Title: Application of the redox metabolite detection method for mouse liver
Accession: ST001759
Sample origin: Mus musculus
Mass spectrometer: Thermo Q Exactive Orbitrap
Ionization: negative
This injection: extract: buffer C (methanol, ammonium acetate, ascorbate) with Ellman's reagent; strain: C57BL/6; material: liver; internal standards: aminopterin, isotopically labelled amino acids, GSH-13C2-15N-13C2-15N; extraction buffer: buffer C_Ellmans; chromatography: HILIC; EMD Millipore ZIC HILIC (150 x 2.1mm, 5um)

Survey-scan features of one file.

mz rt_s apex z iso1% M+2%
189.004 776 9.0e4 - - -
162.960 778 1.1e5 - - -
220.147 778 3.9e4 - - -
121.030 785 3.2e5 - - -
306.986 787 4.9e5 1 11 8
257.982 787 2.1e5 - - -
154.948 787 1.5e5 - - -
416.947 787 6.5e4 - - -
259.985 787 5.7e4 - - -
294.904 787 5.4e4 - - -
260.993 787 5.0e4 - - -
155.108 787 4.7e4 - - -
135.971 789 5.4e5 - - -
173.958 794 4.8e4 - - -
162.960 796 1.3e5 - - -
232.925 796 8.3e4 - - -
297.153 796 4.3e4 - - -
122.968 798 1.1e5 - - -
96.978 798 7.2e4 - - -
396.971 800 1.2e5 - - -
351.058 800 7.2e4 - - -
155.993 800 4.9e4 - - -
286.060 802 8.6e4 - - -
175.033 802 3.8e4 - - -
175.017 802 3.8e4 - - -
257.982 804 3.1e5 1 12 7
570.998 804 2.0e5 - - -
503.055 804 1.7e5 1 21 -
259.984 804 1.1e5 - - -
364.991 804 9.5e4 1 18 -
260.993 804 9.0e4 - - -
340.125 804 6.2e4 - - -
346.056 804 6.2e4 - - -
416.947 804 5.2e4 1 21 -
276.987 804 4.4e4 - - -
362.994 804 4.0e4 - - -
426.937 804 4.0e4 - - -
304.061 804 4.0e4 - - -
135.971 805 4.8e5 - - -
129.019 805 1.7e5 - - -
89.025 807 6.2e5 - - -
162.960 813 1.2e5 - - -
90.971 816 2.5e5 - - -
135.971 818 5.1e5 - - -
124.007 818 2.5e5 - - -
570.999 818 1.5e5 - - -
304.061 818 6.8e4 - - -
362.994 818 6.6e4 - - -
106.996 818 5.3e4 - - -
257.982 819 2.5e5 1 13 29
503.055 819 1.7e5 - - -
458.903 819 1.4e5 - - -
286.060 819 1.2e5 - - -
364.991 819 1.1e5 1 18 -
340.126 819 8.2e4 - - -
346.056 819 7.7e4 - - -
460.901 819 6.2e4 - - -
260.993 819 5.0e4 - - -
275.013 819 4.6e4 - - -
426.938 819 4.4e4 - - -
332.063 819 4.3e4 - - -
195.051 820 3.1e5 - - -
115.004 820 3.0e5 - - -
351.058 820 2.1e5 - - -
171.007 820 7.1e4 - - -
133.014 820 6.8e4 - - -
323.146 820 4.0e4 - - -
143.108 822 5.9e5 - - -
89.024 822 5.9e5 - - -
128.035 827 1.6e5 - - -
351.057 828 4.1e4 - - -
351.058 833 1.1e5 - - -
346.056 833 6.2e4 - - -
306.986 834 5.3e5 1 11 9
570.998 834 1.2e5 - - -
503.055 834 1.1e5 1 30 -
286.060 834 8.5e4 - - -
364.992 834 6.7e4 - - -
260.993 834 5.6e4 - - -
259.985 834 5.4e4 - - -
340.125 834 4.0e4 - - -
96.970 838 2.0e5 - - -
570.998 839 4.9e4 1 17 -
177.029 840 9.5e4 - - -
396.971 840 6.8e4 - - -
89.025 844 6.1e5 - - -
113.024 844 1.0e5 - - -
285.038 845 4.3e4 - - -
313.186 847 9.5e4 - - -
185.091 847 7.0e4 - - -
176.028 850 5.7e5 - - -
195.051 850 3.1e5 - - -
346.056 850 6.9e4 - - -
235.122 850 4.9e4 - - -
121.030 852 3.0e5 - - -
219.067 852 4.9e4 - - -
89.024 853 5.6e5 - - -
503.055 854 8.9e4 - - -
351.057 854 8.8e4 - - -
135.971 855 5.4e5 - - -
